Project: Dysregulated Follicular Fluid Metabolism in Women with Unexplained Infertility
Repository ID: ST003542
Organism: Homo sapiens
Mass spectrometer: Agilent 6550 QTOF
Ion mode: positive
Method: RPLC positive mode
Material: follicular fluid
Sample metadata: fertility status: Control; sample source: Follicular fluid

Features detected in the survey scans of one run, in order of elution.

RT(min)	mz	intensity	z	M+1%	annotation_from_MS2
10.91	724.5238	7.4e4	-	-
10.91	663.4486	7.2e4	1	44
10.91	732.5481	7.0e4	1	37
10.91	750.5382	6.8e4	1	42
10.91	744.5495	4.9e4	1	46
10.91	748.5240	4.9e4	1	43
10.91	830.5626	3.6e4	1	46
10.91	480.5097	2.6e4	1	36
10.91	565.5617	2.3e4	1	39
10.97	758.5657	2.0e6	1	44	PC 34:2, C42H80NO8P [M+H]+
10.97	782.5655	1.9e6	1	48
10.97	806.5658	7.5e5	1	49
10.97	768.5503	6.7e4	1	43
10.97	752.5524	3.7e4	1	39
10.97	792.5518	2.0e4	1	50
11.04	832.5774	2.1e4	1	49
11.25	768.5820	3.8e4	1	44	C44H83NO7P+
11.25	494.5619	2.7e4	1	34
11.33	742.5682	1.2e4	-	-	PC O-34:3, C42H80NO7P [M+H]+
11.37	794.6000	4.8e4	1	46	PC O-38:5, C46H84NO7P [M+H]+
11.43	522.5929	2.4e4	1	41
11.51	760.5804	4.8e5	-	-
11.69	810.5971	8.9e5	1	50	PC 38:4, C46H84NO8P [M+H]+
11.69	834.5963	2.3e5	1	48	C46H86NNaO8P+
11.69	761.5844	2.1e5	1	77
11.69	757.6163	3.7e4	-	-
11.69	734.5642	3.6e4	1	46
11.69	783.6299	2.8e4	-	-
11.75	786.5978	1.8e6	1	45	C44H85NO8P+
11.75	812.6124	8.6e5	1	48	PC 38:3, C46H86NO8P [M+H]+
11.75	836.6110	2.2e5	1	44
11.75	838.6256	1.2e5	1	42
11.75	796.6157	9.5e4	1	46
11.75	822.6311	5.2e4	1	47	PC O-40:5, C48H88NO7P [M+H]+
11.75	772.6152	3.5e4	-	-
11.75	533.5224	3.2e4	1	36
11.75	746.6017	2.7e4	1	46
11.75	770.5986	2.5e4	-	-
11.75	820.6139	1.9e4	1	55
11.75	744.5837	1.5e4	-	-
11.75	771.6167	1.2e4	-	-
11.81	788.6120	7.6e5	1	41	PC 36:1, C44H86NO8P [M+H]+
11.81	759.6332	2.8e5	1	65	SM 38:1;O2, C43H87N2O6P [M+H]+
11.81	840.6410	6.4e4	1	44
11.81	848.6466	5.1e4	1	48
11.81	864.6421	4.3e4	1	53	PC 42:5, C50H90NO8P [M+H]+
11.81	645.5551	2.1e4	1	41
11.85	811.6644	1.4e6	1	59	C47H91N2O6P [M+H]+
11.85	785.6496	7.0e5	-	-	SM 40:2;O2, C45H89N2O6P [M+H]+
11.85	850.6635	1.9e5	1	52	PC O-42:5, C50H92NO7P [M+H]+
11.85	824.6466	6.9e4	1	49	PC O-40:4, C48H90NO7P [M+H]+
11.85	872.7639	5.1e4	1	58
11.85	898.7791	4.6e4	1	55
11.85	924.7943	4.0e4	1	60
11.85	874.6620	3.6e4	1	55
11.85	896.7628	2.0e4	1	58
11.85	922.7782	1.3e4	1	57
11.91	900.7956	1.4e5	1	58
11.91	874.7802	1.3e5	1	53
11.91	926.8100	6.4e4	1	58	C59H108NO6+
11.91	773.6467	5.5e4	-	-	SM 39:1;O2, C44H89N2O6P [M+H]+
11.91	367.3330	4.0e4	1	30
11.91	826.6625	3.7e4	-	-
11.91	575.4987	3.5e4	1	38
11.91	647.5708	3.2e4	1	45
11.91	855.7335	3.0e4	-	-
11.91	848.7634	2.5e4	1	52
11.91	599.4982	1.3e4	1	40
11.91	561.5530	1.2e4	1	36
11.95	902.8120	2.9e5	1	58
11.95	799.6645	2.5e5	1	51	SM 41:2;O2, C46H91N2O6P [M+H]+
11.95	876.7955	1.5e5	1	55
11.95	601.5143	5.4e4	1	37
11.95	857.7519	4.4e4	1	49
11.95	881.7456	3.4e4	1	48
11.95	850.7782	3.0e4	1	47
11.95	859.7665	2.2e4	1	52
11.95	551.4986	2.2e4	1	41
11.95	883.7661	2.2e4	1	60
11.95	649.5855	1.9e4	1	43
11.95	888.7947	1.7e4	1	60
12.01	577.5148	9.7e4	1	35	C37H69O4+
12.01	928.8260	8.4e4	1	61
12.01	603.5298	6.1e4	1	39
12.01	890.8096	1.8e4	1	59
12.01	952.8243	1.5e4	1	57
12.01	621.5553	1.4e4	1	47
12.01	885.7807	1.2e4	1	79
12.06	369.3496	1.3e6	1	27	C27H45+
12.06	904.8271	3.0e5	1	52
12.06	315.2295	1.1e5	1	21
12.06	930.8416	1.1e5	1	57
12.06	878.8092	9.9e4	1	46
12.06	718.8102	1.8e4	1	56
12.06	954.8395	1.7e4	1	59
12.06	608.6653	1.3e4	1	44
12.06	673.5824	1.3e4	1	40
12.11	813.6804	4.6e6	1	51	SM 42:2;O2, C47H93N2O6P [M+H]+
12.11	787.6642	7.0e5	1	51
12.11	876.6785	9.9e4	1	53
12.11	852.6774	9.9e4	1	48	PC O-42:4, C50H94NO7P [M+H]+
12.11	184.0720	5.4e4	1	6	C5H15NO4P+
12.11	817.6459	3.2e4	1	27
12.11	746.8417	2.5e4	1	56
12.11	842.6565	2.5e4	1	51
12.11	956.8549	1.6e4	1	60
12.11	958.8711	1.6e4	1	62
12.17	878.6956	4.7e5	1	55	PC O-44:5, C52H96NO7P [M+H]+
12.17	902.6938	6.1e4	1	53
12.17	900.6770	1.2e4	1	59
12.22	827.6946	1.4e5	1	62
12.22	854.6936	8.5e4	1	45
12.22	904.7086	5.7e4	1	55
12.22	844.6720	1.3e4	1	47
12.26	815.6925	9.8e5	1	36
12.26	801.6790	1.9e5	1	52
12.26	831.6929	1.8e4	1	47
12.26	839.6887	1.3e4	-	-
12.33	906.7243	4.7e4	1	48
12.33	671.5690	4.4e4	1	46
12.33	856.7085	3.9e4	1	48	PC O-42:2, C50H98NO7P [M+H]+
12.33	841.7093	1.7e4	1	60
12.33	833.6462	1.3e4	1	61
12.37	376.2566	6.6e4	1	25
12.37	666.6126	3.2e4	1	44	CE 18:2, C45H76O2 [M+NH4]+
12.37	680.6284	2.0e4	1	54
12.44	718.6449	1.1e5	1	50
12.44	421.3144	6.2e4	1	24
12.50	694.6460	3.4e5	1	47
12.50	482.9503	2.3e4	2	61
12.50	692.6281	1.6e4	1	55
12.60	835.6616	1.6e5	1	49	C47H93N2NaO6P+
12.60	758.5650	1.2e5	-	-	PC 34:2, C42H80NO8P [M+H]+
12.60	782.5644	8.1e4	1	45
12.60	806.5635	3.8e4	1	46	C46H80NO8P [M+H]+
12.60	809.6447	2.3e4	-	-
12.70	893.6184	1.8e4	1	58
13.17	460.2657	3.0e4	1	29	C26H38NO6+
13.17	544.4527	1.6e4	-	-
13.23	391.2813	2.0e4	-	-	C24H39O4+
13.29	149.0223	2.4e4	-	-	C8H5O3+
13.36	663.4487	1.5e4	-	-
13.55	684.6089	1.9e4	-	-
13.62	279.1567	1.2e4	-	-
13.75	709.5095	2.9e4	1	27
13.83	338.3397	2.5e5	-	-
13.88	656.5774	1.5e4	1	49
14.02	712.6397	1.6e4	-	-
14.38	339.3426	5.5e4	-	-
14.58	708.5067	6.6e4	-	-
14.58	310.3079	1.7e4	-	-
15.01	852.7938	2.1e4	1	50
15.29	158.1526	3.1e4	1	12	C9H20NO+
15.67	862.7786	1.3e4	-	-
15.96	593.5931	1.6e4	1	47
16.02	565.5627	9.5e4	1	37
16.02	810.7475	1.5e4	1	53
16.12	848.7635	1.7e4	1	56
16.12	864.7939	1.5e4	1	54
16.12	638.6503	1.4e4	-	-
16.18	824.7630	2.1e4	-	-
16.18	838.7783	1.8e4	1	54
16.26	537.5317	1.1e5	1	36
16.26	610.6200	6.0e4	1	38	C38H80N3O2+
16.26	582.5888	5.8e4	1	41	C36H76N3O2+
16.26	822.7477	1.9e4	1	52
16.26	836.7632	1.8e4	1	55
16.31	796.7321	1.4e4	1	52
16.31	282.2773	1.2e4	-	-
16.46	520.3474	1.7e4	1	37
16.61	436.3387	4.8e4	1	29
16.61	464.3696	3.1e4	1	31
16.69	383.3969	1.3e5	1	24
16.69	274.2720	4.0e4	1	18	C16H36NO2+
16.69	127.0989	2.9e4	-	-
16.69	324.2143	2.3e4	-	-	C18H30NO4+
16.69	407.2664	1.7e4	1	29
16.75	304.2977	3.2e4	1	22
16.75	609.2758	3.2e4	1	31
16.75	368.4223	1.6e4	1	27
16.75	332.3284	1.5e4	1	24
16.93	496.3365	1.9e5	1	22	LPC 16:0, C24H50NO7P [M+H]+
16.93	524.3665	3.9e4	1	25
16.93	520.3362	3.4e4	1	32	LPC 18:2, C26H50NO7P [M+H]+
16.93	284.3289	2.3e4	1	19
16.93	522.3503	2.1e4	1	29
16.93	343.2928	2.1e4	1	20	C19H39N2O3+
16.93	129.9929	2.1e4	-	-
16.93	544.3352	1.7e4	1	29
16.93	150.1112	1.7e4	-	-
16.93	240.2301	1.4e4	1	23
17.02	102.1269	1.4e5	1	7
17.02	143.0006	4.9e4	-	-
17.02	108.0802	2.7e4	1	9
17.02	102.0908	2.2e4	1	6
17.22	104.1064	2.7e4	1	6
17.27	129.1008	1.8e4	1	7
17.45	113.1064	2.4e4	1	8
17.59	179.0646	2.2e4	1	10
17.66	129.1013	1.7e4	1	9
